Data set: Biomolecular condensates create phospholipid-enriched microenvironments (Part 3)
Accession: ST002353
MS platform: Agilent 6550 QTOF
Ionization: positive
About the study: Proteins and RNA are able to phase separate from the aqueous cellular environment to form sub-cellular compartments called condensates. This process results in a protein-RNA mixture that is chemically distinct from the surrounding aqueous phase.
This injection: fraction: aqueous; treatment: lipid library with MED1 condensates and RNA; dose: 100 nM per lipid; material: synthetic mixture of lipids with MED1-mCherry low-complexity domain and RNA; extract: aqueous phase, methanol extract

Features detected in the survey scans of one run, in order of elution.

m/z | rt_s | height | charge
629.152 | 637 | 3.1e4 | -
325.201 | 644 | 2.9e4 | -
217.082 | 659 | 2.5e4 | -
201.087 | 664 | 1.6e4 | -
279.206 | 669 | 1.8e4 | -
570.360 | 671 | 1.8e4 | -
176.139 | 674 | 2.2e4 | -
178.106 | 676 | 1.8e4 | -
473.265 | 676 | 1.8e4 | -
131.082 | 678 | 1.1e4 | -
233.113 | 680 | 1.1e4 | -
592.373 | 682 | 2.2e4 | -
592.875 | 685 | 1.2e4 | -
208.046 | 694 | 1.8e4 | -
144.102 | 694 | 1.5e4 | -
614.387 | 697 | 2.2e4 | 2
353.156 | 700 | 1.0e4 | -
143.082 | 702 | 2.1e4 | -
215.150 | 704 | 3.5e4 | -
370.163 | 706 | 3.4e4 | -
636.399 | 708 | 2.0e4 | -
278.193 | 710 | 2.3e4 | -
412.281 | 711 | 2.3e4 | -
279.206 | 711 | 1.7e4 | -
461.359 | 711 | 1.6e4 | -
636.901 | 712 | 1.4e4 | -
209.190 | 717 | 9.6e3 | -
336.236 | 720 | 1.2e4 | -
658.413 | 722 | 1.8e4 | 2
176.139 | 722 | 8.4e3 | -
102.055 | 723 | 2.5e4 | -
343.111 | 723 | 2.1e4 | -
60.044 | 723 | 1.6e4 | -
247.140 | 723 | 1.0e4 | -
131.081 | 724 | 2.5e4 | -
159.076 | 724 | 2.2e4 | -
379.183 | 724 | 1.5e4 | -
247.167 | 727 | 2.0e4 | -
367.094 | 729 | 3.4e4 | -
186.087 | 729 | 2.4e4 | -
371.253 | 730 | 1.7e4 | -
241.216 | 731 | 1.0e4 | -
922.010 | 734 | 1.0e4 | -
680.426 | 735 | 1.4e4 | -
282.229 | 735 | 1.1e4 | -
209.153 | 738 | 1.0e4 | -
184.134 | 745 | 2.8e4 | -
161.096 | 746 | 1.0e4 | -
159.077 | 746 | 8.9e3 | -
236.096 | 748 | 9.8e3 | -
901.237 | 749 | 8.5e3 | -
420.332 | 752 | 1.2e4 | -
241.216 | 752 | 9.4e3 | -
185.141 | 753 | 1.4e4 | -
201.087 | 758 | 1.3e4 | -
309.206 | 764 | 1.1e4 | -
157.108 | 767 | 2.0e4 | -
171.126 | 771 | 1.3e4 | -
209.190 | 773 | 1.0e4 | -
291.266 | 782 | 1.2e4 | -
922.010 | 783 | 9.2e3 | -
336.236 | 795 | 9.8e3 | -
161.096 | 803 | 1.3e4 | -
209.154 | 805 | 1.1e4 | -
252.241 | 806 | 1.3e4 | -
263.236 | 807 | 1.3e4 | -
233.114 | 810 | 1.3e4 | -
60.044 | 813 | 1.2e4 | -
203.105 | 813 | 2.4e4 | -
138.091 | 814 | 1.4e4 | -
278.192 | 815 | 1.7e4 | -
236.096 | 819 | 1.2e4 | -
138.091 | 832 | 1.3e4 | -
279.205 | 836 | 1.3e4 | -
398.075 | 839 | 3.2e4 | -
449.147 | 846 | 3.0e4 | -
481.302 | 847 | 1.4e4 | -
366.258 | 847 | 1.0e4 | -
317.057 | 847 | 8.5e3 | -
42.033 | 848 | 3.5e4 | -
449.277 | 849 | 1.9e4 | -
83.060 | 849 | 1.5e4 | -
555.318 | 849 | 1.4e4 | -
343.111 | 849 | 1.1e4 | -
58.064 | 850 | 2.0e4 | -
209.190 | 852 | 1.1e4 | -
98.071 | 852 | 9.4e3 | -
249.221 | 854 | 8.8e3 | -
60.044 | 856 | 1.1e4 | -
209.153 | 860 | 1.2e4 | -
279.160 | 863 | 1.7e4 | -
235.171 | 864 | 1.8e4 | -
129.066 | 880 | 1.4e4 | -
147.113 | 883 | 2.4e4 | -
235.170 | 884 | 1.5e4 | -
371.075 | 910 | 3.5e4 | -
310.122 | 916 | 3.3e4 | -
261.108 | 917 | 2.3e4 | -
306.130 | 923 | 2.9e4 | -
309.206 | 935 | 2.0e4 | -
235.169 | 937 | 1.8e4 | -
279.160 | 942 | 1.7e4 | -
131.081 | 948 | 2.9e4 | -
119.082 | 950 | 3.0e4 | -
238.116 | 952 | 2.9e4 | -
629.153 | 991 | 3.1e4 | 1
313.196 | 995 | 6.7e3 | -
255.232 | 1000 | 6.9e3 | -
342.227 | 1001 | 6.7e3 | -
366.170 | 1002 | 2.7e4 | -
318.087 | 1002 | 7.4e3 | -
185.164 | 1003 | 1.1e4 | -
173.091 | 1004 | 8.2e3 | -
407.073 | 1009 | 1.0e4 | -
652.138 | 1011 | 6.8e3 | -
332.104 | 1012 | 1.2e4 | -
328.112 | 1013 | 1.6e4 | -
177.088 | 1014 | 8.1e3 | -
345.117 | 1015 | 1.6e4 | -
651.135 | 1017 | 2.3e4 | -
379.182 | 1018 | 1.1e4 | -
412.281 | 1021 | 1.3e4 | -
987.189 | 1022 | 5.0e3 | -
673.116 | 1024 | 1.9e4 | 1
269.247 | 1025 | 7.4e3 | -
313.273 | 1025 | 4.3e3 | -
630.156 | 1025 | 3.9e3 | -
372.256 | 1026 | 4.7e3 | -
427.281 | 1027 | 9.4e3 | -
285.241 | 1027 | 4.3e3 | -
385.303 | 1027 | 4.0e3 | -
131.082 | 1028 | 3.6e3 | -
371.318 | 1031 | 4.3e3 | -
395.255 | 1031 | 4.1e3 | -
287.231 | 1031 | 3.6e3 | -
204.121 | 1031 | 3.5e3 | -
299.256 | 1032 | 4.0e3 | -
413.336 | 1032 | 2.9e3 | -
376.211 | 1033 | 5.9e3 | -
238.141 | 1033 | 4.0e3 | -
313.143 | 1033 | 3.8e3 | -
223.127 | 1033 | 3.7e3 | -
247.226 | 1033 | 3.5e3 | -
415.244 | 1033 | 2.9e3 | -
129.102 | 1033 | 2.7e3 | -
275.257 | 1033 | 2.4e3 | -
273.215 | 1034 | 2.7e3 | -
415.316 | 1034 | 2.6e3 | -
340.082 | 1034 | 2.6e3 | -
303.267 | 1034 | 2.3e3 | -
194.118 | 1035 | 3.7e3 | -
385.340 | 1035 | 2.3e3 | -
428.285 | 1036 | 2.6e3 | -
263.199 | 1037 | 3.8e3 | -
264.243 | 1037 | 2.2e3 | -
197.117 | 1037 | 2.1e3 | -
368.096 | 1038 | 7.1e3 | -
257.179 | 1038 | 4.2e3 | -
643.346 | 1038 | 3.3e3 | -
280.209 | 1038 | 3.1e3 | -
344.225 | 1038 | 2.8e3 | -
235.203 | 1038 | 2.7e3 | -
401.212 | 1038 | 2.3e3 | -
199.097 | 1038 | 2.0e3 | -
313.984 | 1039 | 3.7e3 | -
233.190 | 1039 | 2.7e3 | -
259.165 | 1039 | 2.7e3 | -
342.199 | 1039 | 2.6e3 | -
322.294 | 1039 | 2.5e3 | -
250.185 | 1039 | 2.0e3 | -
401.301 | 1039 | 2.0e3 | -
292.275 | 1039 | 2.0e3 | -
397.268 | 1039 | 1.8e3 | -
682.064 | 1040 | 5.6e3 | -
747.479 | 1040 | 5.5e3 | -
301.251 | 1040 | 2.3e3 | -
175.111 | 1040 | 2.1e3 | -
305.270 | 1040 | 2.0e3 | -
399.356 | 1040 | 1.8e3 | -
270.212 | 1041 | 1.8e3 | -
208.171 | 1042 | 3.5e3 | -
399.318 | 1042 | 3.4e3 | -
341.306 | 1042 | 3.0e3 | -
356.318 | 1042 | 2.6e3 | -
207.136 | 1042 | 1.6e3 | -
335.182 | 1043 | 8.7e3 | -
271.200 | 1043 | 3.2e3 | -
321.274 | 1043 | 3.0e3 | -
239.089 | 1043 | 2.5e3 | -
260.185 | 1043 | 2.0e3 | -
191.143 | 1043 | 1.9e3 | -
301.213 | 1044 | 5.0e3 | -
660.082 | 1044 | 4.4e3 | -
261.221 | 1044 | 2.7e3 | -
421.333 | 1044 | 2.7e3 | -
285.206 | 1045 | 9.9e3 | -
390.977 | 1045 | 6.3e3 | -
300.224 | 1045 | 2.7e3 | -
345.238 | 1045 | 2.5e3 | -
155.108 | 1045 | 2.4e3 | -
